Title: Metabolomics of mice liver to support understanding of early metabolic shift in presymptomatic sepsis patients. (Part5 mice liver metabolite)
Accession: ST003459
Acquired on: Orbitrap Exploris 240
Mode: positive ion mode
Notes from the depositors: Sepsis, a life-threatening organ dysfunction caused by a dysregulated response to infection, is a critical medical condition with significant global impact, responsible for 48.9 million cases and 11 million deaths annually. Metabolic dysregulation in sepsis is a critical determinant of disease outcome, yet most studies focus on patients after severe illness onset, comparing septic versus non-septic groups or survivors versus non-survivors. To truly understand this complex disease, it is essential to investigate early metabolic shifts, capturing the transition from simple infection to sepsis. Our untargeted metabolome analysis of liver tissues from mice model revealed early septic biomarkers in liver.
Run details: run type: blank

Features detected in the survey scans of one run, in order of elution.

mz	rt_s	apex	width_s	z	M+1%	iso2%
215.093	429	8.2e4	192	-	-	-
70.065	429	6.7e4	59	-	-	-
127.112	429	6.5e4	21	-	-	-
169.122	430	4.0e5	5	-	-	-
321.131	430	2.6e5	3	-	-	-
186.149	430	2.2e5	4	-	-	-
168.138	430	2.1e5	5	-	-	-
113.096	430	1.3e5	7	-	-	-
332.860	430	6.7e4	7	-	-	-
378.813	430	6.1e4	58	-	-	-
107.085	430	3.8e5	7	-	-	-
191.104	430	2.9e5	5	-	-	-
163.075	430	2.2e5	6	-	-	-
111.117	430	8.4e4	8	-	-	-
119.085	430	8.2e4	9	-	-	-
308.195	431	1.8e5	3	-	-	-
197.117	431	1.5e5	20	-	-	-
72.044	431	8.5e4	5	-	-	-
228.149	432	3.7e5	2	-	-	-
255.122	432	7.8e4	6	-	-	-
267.925	432	7.3e4	13	-	-	-
643.407	432	3.8e5	3	2	85	-
434.275	432	3.5e5	3	-	-	-
117.091	432	2.9e5	7	-	-	-
434.949	432	1.6e5	3	-	-	-
207.099	432	1.5e5	9	-	-	-
139.112	432	1.2e5	11	-	-	-
175.133	432	1.2e5	4	-	-	-
99.080	432	1.1e5	10	-	-	-
217.068	432	9.4e4	45	-	-	-
290.160	432	6.8e4	5	-	-	-
273.167	433	4.7e5	5	-	-	-
233.115	433	4.6e5	3	-	-	-
665.420	433	3.4e5	3	-	-	-
207.159	433	2.4e5	7	-	-	-
121.101	433	1.0e5	20	-	-	-
329.005	433	7.0e4	4	-	-	-
687.433	434	3.3e5	3	-	-	-
464.300	434	2.7e5	3	-	-	-
131.107	434	1.5e5	4	-	-	-
180.102	434	1.1e5	5	-	-	-
257.137	434	1.1e5	4	-	-	-
205.086	434	9.7e4	13	-	-	-
236.072	434	8.9e4	69	-	-	-
295.152	434	8.8e4	7	-	-	-
131.961	434	7.6e4	126	-	-	-
255.232	434	6.8e4	5	-	-	-
127.015	434	4.5e5	3	-	-	-
101.060	434	3.9e5	6	-	-	-
98.984	434	2.7e5	3	-	-	-
709.445	434	2.3e5	3	-	-	-
235.154	434	1.8e5	5	-	-	-
336.165	436	4.7e5	3	-	-	-
201.089	436	3.4e5	3	-	-	-
133.065	436	3.2e5	3	-	-	-
193.122	436	2.3e5	5	-	-	-
167.055	436	2.3e5	3	-	-	-
149.045	436	2.0e5	3	-	-	-
109.065	436	9.6e4	43	-	-	-
225.019	436	4.5e5	3	-	-	-
93.070	436	3.6e5	3	-	-	-
142.123	436	2.7e5	5	-	-	-
102.128	436	1.0e5	72	-	-	-
210.110	436	1.0e5	7	-	-	-
819.157	437	4.4e5	3	-	-	-
203.128	437	4.4e5	3	-	-	-
189.112	437	4.3e5	3	-	-	-
183.102	437	4.0e5	11	-	-	-
171.102	437	4.0e5	4	-	-	-
819.267	437	3.7e5	10	-	-	-
123.117	437	3.5e5	15	-	-	-
819.377	437	3.3e5	5	-	-	-
819.102	437	2.4e5	5	3	199	-
776.466	437	2.3e5	7	-	-	-
737.492	437	1.8e5	3	-	-	-
921.483	437	1.4e5	4	-	-	-
149.060	438	4.3e5	3	-	-	-
737.541	438	3.2e5	4	-	-	-
737.441	438	3.0e5	3	-	-	-
320.171	438	2.5e5	3	-	-	-
867.283	438	2.4e5	6	-	-	-
357.152	438	2.4e5	3	-	-	-
200.107	438	2.2e5	5	-	-	-
867.399	438	2.1e5	5	-	-	-
552.352	438	1.9e5	3	-	-	-
243.123	438	1.8e5	3	-	-	-
72.081	438	1.5e5	45	-	-	-
226.191	438	4.0e5	3	-	-	-
776.095	438	3.5e5	4	-	-	-
819.211	438	3.3e5	7	-	-	-
776.306	438	2.8e5	6	-	-	-
867.573	438	2.4e5	8	-	-	-
776.148	439	4.0e5	5	-	-	-
154.123	439	2.5e5	5	-	-	-
137.096	439	1.7e5	9	-	-	-
173.117	440	3.7e5	8	-	-	-
213.112	440	2.0e5	3	-	-	-
279.159	440	1.4e5	9	-	-	-
75.044	441	1.6e5	16	-	-	-
225.148	441	1.3e5	13	-	-	-
